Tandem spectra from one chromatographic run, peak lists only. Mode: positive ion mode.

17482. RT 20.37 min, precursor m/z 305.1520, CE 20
<pre>
41.972/22
44.963/22
54.071/22
57.069/68
58.069/138
66.040/148
91.055/121
124.907/22
127.010/22
146.096/22
151.967/22
155.163/22
205.773/22
212.234/228
238.951/22
295.823/22
305.153/1000
</pre>

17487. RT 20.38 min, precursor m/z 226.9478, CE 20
<pre>
41.390/900
45.051/900
48.532/900
64.242/900
64.835/900
68.397/900
69.965/900
76.831/900
80.843/900
103.259/900
120.782/900
121.460/900
158.242/900
162.177/900
169.917/900
172.484/900
199.497/1000
</pre>

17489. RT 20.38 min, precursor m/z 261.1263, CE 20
<pre>
50.967/18
68.034/16
81.070/16
127.150/16
135.968/16
156.114/16
159.919/16
166.833/16
208.946/16
211.235/16
215.776/16
261.128/1000
</pre>

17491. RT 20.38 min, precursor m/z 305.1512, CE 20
<pre>
44.048/119
51.094/24
58.065/499
61.508/24
62.980/135
64.134/24
72.627/24
82.566/24
86.549/24
91.053/245
95.656/24
119.092/24
132.537/24
134.529/24
212.234/162
213.783/76
305.152/1000
</pre>

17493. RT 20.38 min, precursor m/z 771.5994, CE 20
<pre>
128.092/186
195.096/386
235.125/93
333.201/447
335.221/153
405.221/228
489.352/298
515.358/144
517.165/98
532.513/126
551.496/51
568.321/158
599.487/260
701.533/149
701.592/56
702.540/191
703.546/795
704.557/149
705.564/56
721.461/135
723.554/84
735.561/116
761.576/98
766.558/70
769.477/79
769.571/354
770.062/98
771.594/1000
</pre>

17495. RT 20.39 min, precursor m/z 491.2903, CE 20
<pre>
83.868/32
102.126/32
135.113/120
158.130/113
185.926/32
214.078/208
222.870/32
247.233/32
249.140/120
319.286/32
322.982/32
357.143/109
365.150/70
375.220/155
382.652/32
386.777/32
387.076/123
387.235/102
415.033/70
464.736/32
473.423/127
480.418/32
491.289/1000
</pre>

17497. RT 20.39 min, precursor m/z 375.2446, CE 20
<pre>
55.018/9
57.070/15
58.067/13
62.981/13
109.097/13
217.275/7
229.089/5
289.138/12
297.232/7
375.244/1000
</pre>

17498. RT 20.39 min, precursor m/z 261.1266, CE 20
<pre>
80.038/25
102.984/25
166.201/25
212.175/25
261.126/1000
</pre>

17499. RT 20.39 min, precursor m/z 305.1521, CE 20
<pre>
43.280/20
53.420/30
58.066/248
62.981/170
93.007/70
129.987/134
202.179/57
212.235/73
305.152/1000
</pre>

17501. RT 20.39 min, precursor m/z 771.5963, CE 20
<pre>
46.063/340
95.084/292
155.104/182
184.070/753
195.095/182
210.069/146
261.251/142
272.144/146
333.200/482
335.214/397
375.247/166
387.207/186
467.373/117
489.342/206
493.385/130
577.510/328
597.477/134
701.520/247
702.532/154
703.548/304
704.562/231
705.565/154
707.813/158
725.539/194
731.305/154
769.069/243
769.590/332
771.603/1000
</pre>

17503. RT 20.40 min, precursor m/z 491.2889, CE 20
<pre>
46.064/409
56.897/45
74.076/45
97.951/45
103.128/45
161.092/283
172.087/45
175.202/45
210.254/45
270.017/45
295.148/227
301.740/45
312.740/45
321.064/45
330.802/45
331.680/45
344.415/45
355.369/45
365.153/172
369.050/45
382.806/45
416.041/162
424.393/141
442.887/45
464.187/45
491.290/1000
</pre>

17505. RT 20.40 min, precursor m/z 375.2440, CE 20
<pre>
110.029/9
126.075/6
170.818/9
171.075/11
188.875/11
302.212/12
306.135/6
329.124/9
367.440/8
375.244/1000
</pre>

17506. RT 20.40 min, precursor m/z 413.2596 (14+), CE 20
<pre>
43.054/211
53.038/130
57.068/467
59.989/230
61.038/182
61.523/33
71.976/70
91.055/196
91.068/78
128.141/233
142.937/1000
142.962/70
172.114/167
236.059/122
239.143/48
289.342/78
301.137/93
302.139/133
326.338/141
328.103/33
387.162/115
413.261/533
415.030/78
415.303/182
416.590/96
465.034/37
497.804/33
537.855/33
</pre>

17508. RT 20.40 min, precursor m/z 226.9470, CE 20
<pre>
45.033/1000
78.112/225
84.881/225
220.040/225
</pre>

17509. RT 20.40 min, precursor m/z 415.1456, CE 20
<pre>
44.048/190
57.065/267
60.050/146
62.996/29
91.052/63
109.085/29
121.062/51
142.936/1000
144.932/108
170.999/238
172.112/152
224.097/29
229.970/95
240.960/146
246.288/29
254.181/29
289.355/29
301.147/83
302.137/108
320.312/29
357.151/124
359.133/143
396.900/29
407.329/29
</pre>

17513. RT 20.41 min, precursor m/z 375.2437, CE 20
<pre>
43.053/16
59.989/6
70.064/8
268.823/10
375.245/1000
</pre>

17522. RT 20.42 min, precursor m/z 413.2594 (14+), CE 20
<pre>
45.033/249
53.044/224
57.069/273
71.086/249
88.019/188
133.083/327
142.936/1000
157.098/194
217.103/242
249.046/273
320.254/291
344.131/188
344.984/321
346.190/206
346.231/291
413.258/915
415.152/503
415.234/327
415.266/85
415.294/224
415.320/164
532.154/55
569.479/55
576.552/55
582.451/55
709.257/61
781.884/109
805.547/109
</pre>

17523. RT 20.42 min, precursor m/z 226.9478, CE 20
<pre>
43.053/618
44.050/1000
95.085/528
118.701/101
122.763/101
130.595/101
137.816/101
149.939/101
</pre>

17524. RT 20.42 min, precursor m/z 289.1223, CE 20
<pre>
106.021/71
106.854/71
117.066/71
126.882/71
133.051/268
175.985/346
193.996/276
203.081/71
208.960/71
257.132/71
259.734/71
265.076/71
272.102/71
289.124/1000
</pre>

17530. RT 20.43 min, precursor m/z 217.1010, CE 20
<pre>
45.043/184
81.107/184
94.983/184
128.050/653
134.934/184
140.842/184
146.815/184
217.099/1000
</pre>

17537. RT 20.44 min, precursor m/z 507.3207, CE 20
<pre>
99.041/43
128.830/26
155.067/78
218.040/26
223.020/26
233.031/26
234.737/26
244.176/26
257.006/26
273.016/26
274.144/26
315.076/26
321.086/26
321.703/26
327.198/147
327.750/26
335.043/26
349.914/26
355.277/26
372.161/98
373.441/26
396.258/135
402.149/83
403.237/63
441.287/78
504.976/63
505.326/86
507.321/1000
</pre>

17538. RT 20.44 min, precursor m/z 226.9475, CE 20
<pre>
45.058/896
61.038/1000
90.802/155
90.850/155
94.738/155
95.581/155
102.506/155
106.037/155
111.144/155
116.540/172
</pre>

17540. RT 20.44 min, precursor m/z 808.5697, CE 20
<pre>
71.083/121
87.102/141
119.081/135
130.164/99
138.133/113
146.979/788
184.069/496
289.181/99
293.211/96
341.298/110
459.237/116
506.355/96
551.496/149
599.480/179
601.513/135
603.519/94
625.510/342
626.484/135
626.514/151
627.515/85
661.546/107
701.536/135
739.553/85
740.297/94
782.547/174
787.219/113
806.549/463
808.570/1000
</pre>

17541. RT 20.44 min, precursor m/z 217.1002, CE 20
<pre>
46.076/85
58.947/85
126.002/85
146.952/85
155.098/85
208.960/85
217.101/1000
</pre>

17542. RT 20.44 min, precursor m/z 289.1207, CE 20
<pre>
44.048/1000
62.892/158
85.023/158
97.937/175
130.064/509
242.861/158
243.133/158
273.151/982
284.780/158
289.119/684
</pre>

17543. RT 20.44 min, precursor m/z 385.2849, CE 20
<pre>
50.950/30
56.995/30
79.991/30
83.986/30
101.044/30
137.842/30
148.936/30
193.912/30
212.116/30
217.101/84
231.981/30
247.144/30
251.896/30
258.161/30
292.179/30
298.185/30
299.886/30
333.687/34
338.342/117
341.278/114
342.210/30
379.100/30
385.284/1000
</pre>

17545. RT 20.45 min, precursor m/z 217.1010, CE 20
<pre>
40.912/164
73.026/582
88.954/164
93.050/1000
125.151/164
161.861/164
169.049/164
176.098/164
181.876/164
199.917/164
200.202/164
209.985/164
217.103/746
</pre>

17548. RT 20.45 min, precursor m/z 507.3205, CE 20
<pre>
46.053/32
82.915/24
186.222/24
200.064/24
210.186/157
214.908/24
223.126/122
260.944/100
268.052/24
276.747/24
289.007/24
295.228/24
323.175/32
363.665/24
372.161/149
377.412/24
382.187/127
393.239/138
424.451/24
434.181/24
447.337/70
477.481/24
481.225/24
487.472/149
507.320/1000
</pre>

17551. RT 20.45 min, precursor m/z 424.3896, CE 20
<pre>
43.054/302
47.003/21
48.927/21
73.892/21
118.914/21
129.068/154
158.131/117
240.284/21
242.306/21
246.187/21
248.099/21
258.828/21
275.995/21
288.291/21
306.922/21
328.154/21
341.844/23
345.226/21
354.705/21
357.140/131
359.049/21
359.198/78
379.198/21
384.314/21
408.358/55
413.233/30
424.390/1000
</pre>

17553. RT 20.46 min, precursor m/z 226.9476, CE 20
<pre>
61.037/345
67.055/440
67.059/524
90.975/1000
91.980/298
97.003/107
113.074/107
134.019/107
137.993/107
170.152/560
</pre>

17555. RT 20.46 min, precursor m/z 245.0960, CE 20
<pre>
72.079/1000
132.018/145
183.197/145
198.768/145
219.132/145
238.776/145
238.883/145
245.093/339
</pre>

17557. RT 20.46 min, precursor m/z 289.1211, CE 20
<pre>
45.032/628
54.013/115
69.930/115
113.114/115
131.052/115
132.162/115
146.094/846
147.102/461
160.118/115
169.897/115
188.125/282
192.223/115
208.088/115
213.069/115
264.038/115
280.883/115
289.121/1000
</pre>

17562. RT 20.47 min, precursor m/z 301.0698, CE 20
<pre>
43.053/1000
62.981/653
97.053/120
129.169/120
142.096/120
149.067/120
172.859/120
204.189/120
204.908/120
266.962/133
284.165/120
</pre>

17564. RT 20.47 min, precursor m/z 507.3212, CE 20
<pre>
40.961/89
82.928/21
112.049/98
142.057/103
148.924/98
149.134/21
156.072/92
171.155/21
176.804/21
214.890/21
220.157/21
232.089/101
255.984/21
273.328/21
300.001/21
373.153/62
385.282/53
407.326/64
421.213/53
422.210/92
434.113/21
461.247/32
489.980/21
490.530/21
501.859/21
507.322/1000
</pre>

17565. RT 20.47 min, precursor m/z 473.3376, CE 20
<pre>
59.990/288
99.888/42
102.873/42
119.006/205
135.001/516
142.938/274
161.018/260
164.920/260
178.786/42
189.814/42
230.893/42
231.282/42
245.763/42
252.770/42
256.020/205
267.263/102
281.875/42
305.149/344
316.327/42
331.076/42
338.692/42
340.935/42
376.851/42
398.176/42
406.102/42
411.055/42
415.276/42
473.339/1000
</pre>

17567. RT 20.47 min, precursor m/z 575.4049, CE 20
<pre>
45.032/99
46.067/142
82.061/26
98.943/26
99.894/26
137.050/250
158.812/26
212.890/26
237.944/26
238.975/26
251.084/26
265.895/26
265.957/102
298.274/122
302.849/26
324.339/26
337.130/68
353.765/26
364.817/26
393.205/71
440.027/26
455.327/48
464.381/125
465.385/57
506.055/26
516.339/97
544.876/26
575.402/1000
</pre>

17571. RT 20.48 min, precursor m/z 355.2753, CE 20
<pre>
41.975/22
61.040/103
90.913/94
102.984/22
110.932/22
136.840/22
140.918/22
150.087/67
179.877/22
296.326/22
297.290/84
355.276/1000
</pre>

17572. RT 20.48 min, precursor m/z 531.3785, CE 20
<pre>
43.017/129
44.923/24
49.059/21
49.943/21
93.868/21
95.082/112
157.042/21
158.960/102
165.812/21
172.116/76
272.979/21
276.178/21
328.764/21
349.174/86
371.112/21
388.990/21
424.393/76
446.522/71
454.943/29
457.318/62
463.186/38
463.222/62
464.019/31
464.386/150
465.386/57
465.436/29
529.407/67
531.378/1000
</pre>

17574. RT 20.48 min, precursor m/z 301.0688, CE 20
<pre>
43.154/209
45.035/837
58.003/209
62.048/209
76.253/209
82.700/209
91.390/209
93.412/209
100.502/209
101.416/209
230.248/698
242.242/1000
256.258/465
282.213/233
</pre>

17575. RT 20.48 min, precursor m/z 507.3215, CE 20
<pre>
52.999/114
67.929/21
91.924/21
127.033/112
151.096/21
152.176/21
155.065/71
171.877/21
174.922/23
177.128/110
196.924/21
273.161/21
295.056/21
303.191/116
336.844/21
349.820/21
371.160/73
371.217/41
380.938/21
381.092/21
386.437/21
421.209/82
438.235/21
441.291/62
445.357/80
451.776/21
457.506/21
507.321/1000
</pre>

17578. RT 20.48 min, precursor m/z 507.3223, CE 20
<pre>
59.911/33
73.008/33
86.000/33
90.049/33
151.874/33
155.065/161
156.063/33
166.083/33
177.792/33
180.092/33
183.197/33
189.860/33
195.062/37
217.200/33
238.747/33
239.894/33
249.095/33
259.113/95
278.278/77
305.069/33
312.248/154
423.061/37
439.137/201
441.295/66
447.333/99
448.339/103
505.330/139
507.320/1000
</pre>

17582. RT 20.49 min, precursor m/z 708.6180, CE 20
<pre>
46.065/1000
121.098/164
124.118/137
135.114/168
149.130/144
220.201/134
233.221/79
295.221/524
296.226/113
297.228/123
317.206/140
336.215/175
339.185/127
343.221/96
361.227/164
369.345/517
370.754/79
439.187/154
495.248/274
498.267/116
560.402/82
663.447/202
664.454/168
706.426/209
706.564/339
706.610/86
706.635/103
708.617/106
</pre>

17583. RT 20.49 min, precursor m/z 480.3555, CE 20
<pre>
40.960/401
99.875/66
100.127/66
116.998/66
119.013/66
142.938/175
164.918/1000
164.951/73
207.870/292
217.119/168
232.072/66
303.139/66
315.305/66
319.928/321
326.130/66
330.070/66
338.250/66
343.127/197
344.135/139
347.080/219
352.719/66
355.194/358
383.116/241
390.715/66
431.291/66
433.824/66
438.130/66
476.224/66
</pre>

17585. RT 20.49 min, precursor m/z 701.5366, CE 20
<pre>
105.067/11
109.100/13
119.082/11
123.115/19
133.102/12
136.118/11
148.083/9
159.115/9
161.130/16
195.095/18
226.948/11
315.185/8
317.205/33
321.163/11
331.180/13
333.198/735
333.235/9
334.203/157
335.215/452
336.215/67
337.231/19
369.344/25
615.459/9
631.206/8
685.550/9
699.522/14
699.561/12
701.537/1000
</pre>

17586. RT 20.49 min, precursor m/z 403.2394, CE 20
<pre>
51.942/98
53.056/21
62.927/88
70.979/21
122.836/21
140.963/21
142.175/21
154.887/21
183.827/21
209.219/21
244.159/21
259.117/98
267.209/21
286.267/21
295.893/21
298.242/21
319.874/77
345.840/21
360.319/72
372.090/53
403.238/1000
</pre>

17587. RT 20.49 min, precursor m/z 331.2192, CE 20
<pre>
40.968/75
48.008/75
91.129/75
104.897/75
107.872/75
119.020/75
119.899/75
141.157/75
209.774/75
226.860/75
242.095/75
259.073/492
259.719/75
263.938/75
266.783/75
296.082/75
316.663/75
331.219/1000
</pre>

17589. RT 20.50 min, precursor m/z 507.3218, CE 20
<pre>
60.080/202
68.015/33
90.037/33
110.968/33
135.002/159
140.937/33
142.062/134
147.118/177
148.112/33
188.200/33
189.830/33
226.250/152
237.752/33
243.275/33
271.313/97
283.143/33
286.991/33
293.072/36
296.239/33
340.872/69
364.295/173
370.068/33
375.059/33
421.216/144
422.207/159
439.144/137
505.415/141
507.326/1000
</pre>

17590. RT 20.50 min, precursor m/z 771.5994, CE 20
<pre>
69.069/202
110.103/179
113.094/142
137.132/165
148.984/161
211.131/147
243.212/257
307.261/216
333.199/349
335.214/417
369.349/381
387.206/138
405.302/133
473.392/161
493.378/248
513.340/151
577.513/243
599.497/202
600.486/225
610.074/188
698.414/151
701.440/138
702.552/252
703.552/605
704.556/404
720.642/225
769.585/573
771.593/1000
</pre>

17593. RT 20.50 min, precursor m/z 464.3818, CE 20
<pre>
46.064/22
53.011/10
112.046/13
329.234/12
406.290/8
464.382/1000
</pre>

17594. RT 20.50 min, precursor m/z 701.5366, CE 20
<pre>
55.053/10
97.105/8
110.102/11
119.085/8
123.115/8
135.115/7
147.114/24
149.130/14
161.132/12
165.162/11
195.094/19
219.209/7
221.218/8
235.128/10
256.216/10
277.210/7
309.278/8
315.202/9
318.208/11
331.185/8
333.198/569
334.201/126
335.213/355
336.216/74
369.345/17
563.412/14
699.444/9
701.536/1000
</pre>

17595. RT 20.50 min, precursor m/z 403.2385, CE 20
<pre>
101.095/15
110.152/15
129.985/86
159.885/16
159.971/15
167.940/15
197.970/47
218.908/15
220.248/15
222.948/15
260.952/15
292.013/15
311.921/15
314.273/15
336.129/15
338.339/63
361.742/26
403.239/1000
</pre>

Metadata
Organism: Homo sapiens
MS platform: Bruker TIMS tof MS
Study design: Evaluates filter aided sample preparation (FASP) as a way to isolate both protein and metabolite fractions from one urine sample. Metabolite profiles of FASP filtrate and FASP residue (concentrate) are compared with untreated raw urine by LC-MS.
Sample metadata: extract: untreated raw urine; material: urine; sample source: Urine; chromatography: Reversed phase; Bruker Intensity Solo 1.8 C18-2 (2.1 × 100 mm 1.8 μm 90 Å); factor: Metabolite peak Area
Data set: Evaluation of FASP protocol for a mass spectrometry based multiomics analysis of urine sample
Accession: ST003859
